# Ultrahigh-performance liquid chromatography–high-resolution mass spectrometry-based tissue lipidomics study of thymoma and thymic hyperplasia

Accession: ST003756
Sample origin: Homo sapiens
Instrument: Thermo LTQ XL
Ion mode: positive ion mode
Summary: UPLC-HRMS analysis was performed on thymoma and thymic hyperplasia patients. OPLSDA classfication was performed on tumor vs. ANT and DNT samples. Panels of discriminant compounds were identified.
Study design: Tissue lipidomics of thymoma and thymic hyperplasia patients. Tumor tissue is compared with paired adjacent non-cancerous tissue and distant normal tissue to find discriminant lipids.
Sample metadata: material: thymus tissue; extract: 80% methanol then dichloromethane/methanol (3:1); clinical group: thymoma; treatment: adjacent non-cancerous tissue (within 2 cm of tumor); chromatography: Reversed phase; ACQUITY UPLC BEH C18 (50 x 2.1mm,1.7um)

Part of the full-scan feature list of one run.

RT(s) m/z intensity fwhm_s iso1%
568 384.336 1.5e4 25 16
568 429.372 4.8e3 54 -
570 198.097 1.0e4 7 -
570 275.212 5.5e3 45 -
571 772.610 4.3e3 16 -
571 113.071 3.5e3 14 -
571 232.050 3.1e3 59 -
572 218.061 3.2e3 45 -
573 799.869 3.5e3 11 -
574 231.116 5.5e3 58 -
574 824.614 4.5e3 19 53
574 229.199 2.9e3 22 -
575 429.396 1.2e4 14 21
575 429.437 5.6e3 6 -
576 338.331 9.9e3 5 -
576 966.216 3.4e3 8 -
576 776.614 3.2e3 11 -
577 429.430 5.4e3 21 -
577 384.935 4.6e3 7 -
577 146.117 3.3e3 38 -
577 145.017 2.9e3 53 -
578 237.113 5.4e3 8 -
578 687.211 5.2e3 6 -
578 117.138 2.9e3 6 -
580 198.096 1.0e4 11 -
580 178.159 3.6e3 22 -
580 384.315 3.1e3 19 -
581 466.497 1.1e4 11 -
583 720.609 5.4e3 9 -
583 180.081 4.0e3 88 -
584 338.332 7.9e3 6 -
584 287.074 3.2e3 30 -
584 467.501 3.2e3 7 -
585 429.367 4.0e3 18 -
585 139.050 3.9e3 46 -
585 111.055 3.8e3 35 -
585 284.295 3.5e3 89 -
585 339.333 3.5e3 13 -
585 384.378 3.3e3 16 -
586 634.540 7.7e3 22 -
586 151.061 5.3e3 17 -
586 429.441 4.9e3 9 -
588 748.611 1.5e4 24 18
588 199.968 6.2e3 4 -
588 823.637 3.9e3 22 -
589 383.399 3.3e3 73 -
590 584.524 9.8e3 17 -
590 660.555 8.3e3 14 51
591 152.071 1.0e4 12 -
591 151.096 3.7e3 14 -
591 597.599 3.2e3 15 -
592 612.555 5.1e3 20 42
592 129.102 2.9e3 10 -
593 822.636 7.4e3 18 -
593 100.075 6.1e3 18 -
593 524.539 4.4e3 15 46
593 585.527 4.4e3 12 -
593 799.874 3.7e3 13 -
593 494.564 3.3e3 12 -
594 596.596 5.9e3 17 -
594 429.376 4.4e3 54 -
594 589.478 3.4e3 13 -
594 618.403 3.0e3 9 -
595 798.626 6.0e3 17 -
595 429.447 4.7e3 13 -
595 280.264 3.7e3 95 -
595 384.377 3.4e3 4 -
596 794.568 1.6e4 13 55
596 429.392 1.0e4 9 30
596 198.101 9.6e3 7 -
596 812.638 5.1e3 15 -
596 746.574 3.3e3 18 -
597 774.623 3.4e3 10 -
597 539.522 3.0e3 6 -
597 178.159 2.9e3 19 -
598 686.570 2.9e3 15 -
598 302.306 2.9e3 50 -
599 239.147 4.1e3 80 -
599 209.097 3.1e3 14 -
600 161.071 5.3e3 26 -
600 286.927 3.6e3 70 -
600 115.086 3.5e3 126 -
600 117.138 2.9e3 27 -
600 688.202 2.9e3 10 -
600 384.389 2.9e3 13 -
601 415.389 7.6e3 27 -
601 199.969 6.9e3 20 -
601 473.394 5.7e3 11 -
601 274.018 3.6e3 57 -
601 339.334 3.4e3 42 -
602 384.356 1.9e4 22 29
602 429.416 1.5e4 39 -
602 676.527 6.2e3 10 46
602 868.526 4.9e3 14 -
602 429.386 4.7e3 14 -
602 796.586 3.7e3 12 -
602 790.670 3.5e3 16 -
602 1046.796 3.4e3 29 -
602 471.451 3.3e3 23 -
603 774.550 5.7e3 8 -
603 384.368 5.3e3 15 -
603 429.454 4.9e3 12 -
603 752.515 3.3e3 13 -
604 428.384 5.2e3 21 -
604 687.202 4.3e3 16 -
605 767.685 1.8e4 18 51
605 789.667 7.4e3 15 -
605 384.324 6.9e3 27 -
605 595.613 5.0e3 18 -
605 429.376 4.5e3 33 -
605 408.335 3.4e3 16 -
605 157.134 3.3e3 52 -
606 198.099 1.1e4 22 -
606 199.965 7.5e3 5 -
606 338.334 5.7e3 20 -
606 171.067 4.4e3 28 -
606 428.391 4.1e3 22 -
607 800.614 8.2e3 20 61
607 572.441 6.9e3 15 38
607 160.181 5.8e3 25 -
607 752.526 5.8e3 9 -
607 429.367 4.9e3 14 -
607 444.398 4.6e3 42 -
607 429.459 4.4e3 9 -
607 758.573 3.9e3 8 -
607 966.282 3.4e3 12 -
607 186.149 3.2e3 35 -
607 864.647 3.0e3 14 -
607 618.414 2.9e3 13 -
608 429.393 1.2e4 13 -
608 774.539 9.8e3 13 41
608 752.533 7.8e3 9 -
608 752.594 7.4e3 12 -
608 338.319 3.5e3 12 -
608 413.381 3.5e3 23 -
609 752.584 8.5e3 5 -
609 538.521 6.0e3 8 -
609 133.105 2.9e3 53 -
610 229.199 3.7e3 56 -
610 161.107 3.6e3 12 -
610 596.616 3.4e3 8 -
610 388.253 2.9e3 25 -
611 384.336 1.7e4 26 -
611 755.577 3.8e3 5 -
611 265.144 3.7e3 39 -
611 198.124 3.0e3 45 -
612 838.631 3.8e4 18 55
612 384.371 5.5e3 53 -
612 429.432 3.6e3 39 -
612 445.400 3.0e3 21 -
612 486.470 2.9e3 55 -
614 764.637 5.5e3 65 -
614 429.464 5.1e3 15 -
614 738.623 3.5e3 55 -
616 384.336 1.3e4 9 38
617 774.610 5.2e3 13 -
617 384.383 3.0e3 14 -
618 198.098 9.5e3 17 -
618 338.334 7.6e3 10 -
618 124.039 4.0e3 39 -
618 284.331 3.4e3 86 -
619 428.391 3.5e3 34 -
619 453.387 3.5e3 48 -
620 772.620 2.7e4 22 -
620 615.495 2.6e4 14 -
620 111.055 3.3e3 22 -
621 146.081 3.8e3 22 -
622 631.469 1.8e4 13 37
623 773.623 1.4e4 22 -
623 616.497 9.3e3 11 19
623 137.107 3.2e3 12 -
624 199.971 6.5e3 14 -
624 385.342 5.3e3 8 -
625 429.379 3.8e3 28 -
625 209.154 3.3e3 10 -
629 641.510 1.8e4 14 -
629 338.331 8.2e3 23 -
629 199.969 6.9e3 32 -
629 666.593 5.5e3 12 -
629 774.627 3.9e3 23 -
629 799.867 3.9e3 27 -
629 209.154 3.8e3 43 -
629 864.647 3.2e3 6 -
630 657.484 1.4e4 14 41
630 384.336 1.3e4 18 -
631 178.037 4.1e3 7 -
631 966.309 3.7e3 11 -
632 142.026 3.3e3 48 -
633 642.513 6.8e3 15 -
634 429.416 1.3e4 8 17
634 384.338 1.3e4 23 -
634 429.471 4.3e3 30 -
634 121.124 3.4e3 8 -
635 429.371 4.3e3 27 34
635 151.062 3.9e3 26 -
636 811.615 3.2e3 11 -
636 516.425 3.0e3 20 -
636 384.383 2.9e3 7 -
637 754.574 1.6e4 16 42
637 171.992 6.3e3 52 -
637 429.367 4.7e3 51 -
637 771.585 3.2e3 9 -
638 139.058 3.5e3 17 -
638 494.565 2.9e3 16 -
638 751.545 2.9e3 15 -
639 780.589 3.2e3 31 -
640 429.376 4.3e3 12 -
640 408.335 3.0e3 21 -
641 686.207 3.5e3 11 -
642 611.607 8.7e3 12 -
642 758.604 3.5e3 21 -
642 728.534 3.3e3 13 -
642 445.400 3.1e3 31 -
642 384.315 3.0e3 31 -
642 339.337 2.9e3 6 -
642 298.347 2.9e3 25 -
643 750.540 7.6e3 12 -
643 548.538 5.8e3 9 -
643 762.632 5.2e3 18 -
643 791.561 2.9e3 18 -
643 769.692 2.9e3 7 -
643 766.575 2.9e3 7 -
644 338.325 5.7e3 10 -
644 588.530 4.0e3 10 -
644 429.434 3.3e3 15 -
644 312.017 3.2e3 56 -
646 784.582 3.7e3 27 49
646 612.611 3.5e3 16 -
646 790.669 3.1e3 45 -
646 431.383 3.0e3 43 -
647 816.876 3.2e3 8 -
647 796.632 3.0e3 8 -
648 199.972 5.2e3 15 -
648 762.642 4.2e3 13 -
648 145.017 3.7e3 36 -
648 429.385 3.7e3 5 -
648 676.678 3.0e3 33 -
648 362.326 2.9e3 12 -
649 864.645 7.0e3 24 -
649 755.583 3.0e3 13 -
650 777.562 3.1e3 10 -
650 133.105 3.0e3 12 -
650 774.599 2.9e3 11 -
651 796.583 3.3e4 15 48
651 384.335 1.2e4 21 -
651 385.362 3.4e3 43 -
651 352.321 2.9e3 73 -
652 662.570 4.3e3 13 -
652 865.649 4.1e3 18 -
652 618.450 3.0e3 8 -
652 355.368 2.8e3 20 -
653 286.238 3.6e3 25 -
653 144.065 3.2e3 12 -
653 274.018 3.2e3 205 -
653 766.574 3.1e3 6 -
653 380.316 3.1e3 31 -
654 296.186 3.6e3 115 -
655 384.335 1.2e4 27 -
656 168.016 3.0e3 147 -
657 812.671 2.3e4 21 26
657 592.565 1.5e4 12 40
657 160.181 6.4e3 5 -
657 442.399 5.4e3 41 -
657 383.399 3.9e3 61 -
657 413.785 3.7e3 27 -
657 966.346 3.4e3 7 -
657 197.157 3.2e3 19 -
658 429.392 1.0e4 23 -
658 789.647 7.1e3 18 -
658 384.378 3.0e3 7 -
659 199.964 4.2e3 20 -
659 788.564 3.4e3 10 -
660 788.678 4.8e3 21 74
660 339.337 3.1e3 23 -
661 384.323 4.3e3 24 -
661 904.586 3.3e3 20 -
662 385.342 5.1e3 17 -
662 385.359 4.9e3 20 -
663 429.396 1.3e4 7 -
663 232.050 4.3e3 30 -
663 429.502 4.2e3 5 -
663 720.598 3.5e3 6 -
664 785.652 2.0e4 22 48
664 796.620 3.8e3 13 -
664 770.582 3.4e3 11 -
664 146.117 3.4e3 63 -
665 338.335 5.7e3 21 -
665 429.378 4.0e3 28 -
665 129.102 3.8e3 9 -
665 195.124 3.3e3 8 -
665 429.375 3.2e3 27 -
665 192.138 3.2e3 45 -
666 113.071 3.4e3 55 -
666 966.376 3.2e3 5 -
666 453.387 2.9e3 42 -
667 799.859 3.7e3 35 -
667 798.635 3.5e3 28 -
667 384.370 3.4e3 7 -
668 789.664 4.1e3 46 -
668 328.285 3.1e3 52 -
669 199.966 6.5e3 15 -
669 797.595 2.9e3 12 -
670 762.620 5.2e3 11 -
672 199.970 5.3e3 8 -
672 644.597 4.2e3 13 -
672 339.332 2.9e3 35 -
673 863.853 3.3e3 14 79
675 966.410 3.0e3 12 -
676 429.520 3.6e3 11 -
677 429.515 3.8e3 19 -
678 431.418 3.2e3 9 -
679 384.336 1.2e4 31 -
679 384.365 6.2e3 25 -
679 430.397 3.1e3 30 -
680 429.419 9.4e3 43 -
680 816.636 8.4e3 44 -
680 429.367 3.8e3 13 -
680 178.037 3.4e3 74 -
680 121.124 3.0e3 16 -
680 764.639 2.9e3 62 -
682 754.574 2.3e4 16 -
683 199.967 6.3e3 25 -
683 840.646 5.9e3 26 55
684 151.061 4.3e3 34 -
684 429.507 4.1e3 10 -
684 300.202 3.3e3 11 -
685 755.576 1.2e4 16 26
686 338.331 6.9e3 17 -
688 199.967 5.3e3 9 -
689 720.552 3.3e3 19 -
689 152.947 3.3e3 7 -
689 199.963 3.1e3 15 -
689 114.055 2.9e3 13 -
690 429.395 1.1e4 24 -
690 152.071 8.3e3 69 -
691 161.071 5.0e3 8 -
691 237.112 4.8e3 8 -
691 429.367 3.8e3 7 -
693 385.342 3.8e3 6 -
694 199.968 6.3e3 30 -
694 161.107 3.2e3 46 -
695 428.392 2.9e3 21 -
695 384.400 2.9e3 24 -
696 102.125 8.2e3 5 -
696 338.332 6.9e3 24 -
696 174.055 4.0e3 49 -
696 429.521 3.8e3 6 -
696 130.122 3.4e3 21 -
696 822.598 3.3e3 12 -
696 218.061 3.1e3 24 -
696 966.417 3.0e3 6 -
696 811.604 2.9e3 21 -
697 125.986 3.5e4 181 -
697 429.428 3.9e3 48 -
697 338.335 3.9e3 13 -
698 199.971 5.7e3 13 -
698 716.557 5.0e3 22 -
698 334.112 3.2e3 25 -
699 772.584 1.2e4 20 44
699 109.076 1.0e4 43 -
699 429.367 3.8e3 25 -
700 198.094 9.0e3 17 -
700 605.527 3.3e3 11 52
701 598.576 4.5e3 26 -
701 768.564 3.8e3 17 -
701 663.452 3.3e3 17 -
702 118.122 3.3e3 72 -
702 172.097 2.9e3 48 -
704 429.512 3.7e3 5 -
704 526.395 2.9e3 27 -
705 157.133 3.7e3 65 -
707 102.126 9.4e3 9 -
707 141.113 7.6e3 44 -
707 338.322 5.1e3 8 -
707 385.338 5.1e3 66 -
708 429.509 3.9e3 8 -
708 838.631 3.0e3 27 -
708 966.388 2.9e3 8 -
709 811.681 4.0e3 11 -
711 471.414 3.4e3 61 -
712 212.149 3.6e3 52 -
712 799.860 3.4e3 16 -
713 429.372 4.8e3 41 -
713 384.319 3.7e3 27 -
713 384.376 3.2e3 20 -
714 198.096 8.3e3 21 -
714 384.313 2.9e3 28 -
716 139.058 4.1e3 24 -
716 339.335 3.3e3 21 -
716 430.398 2.9e3 16 -
717 338.333 5.9e3 13 -
717 151.061 5.8e3 20 -
717 158.118 2.9e3 45 -
718 198.099 8.7e3 17 -
718 199.964 5.5e3 11 -
718 791.561 3.6e3 68 -
718 429.514 3.6e3 10 -
719 384.335 1.3e4 17 -
719 384.365 7.4e3 8 -
721 199.968 5.6e3 23 -
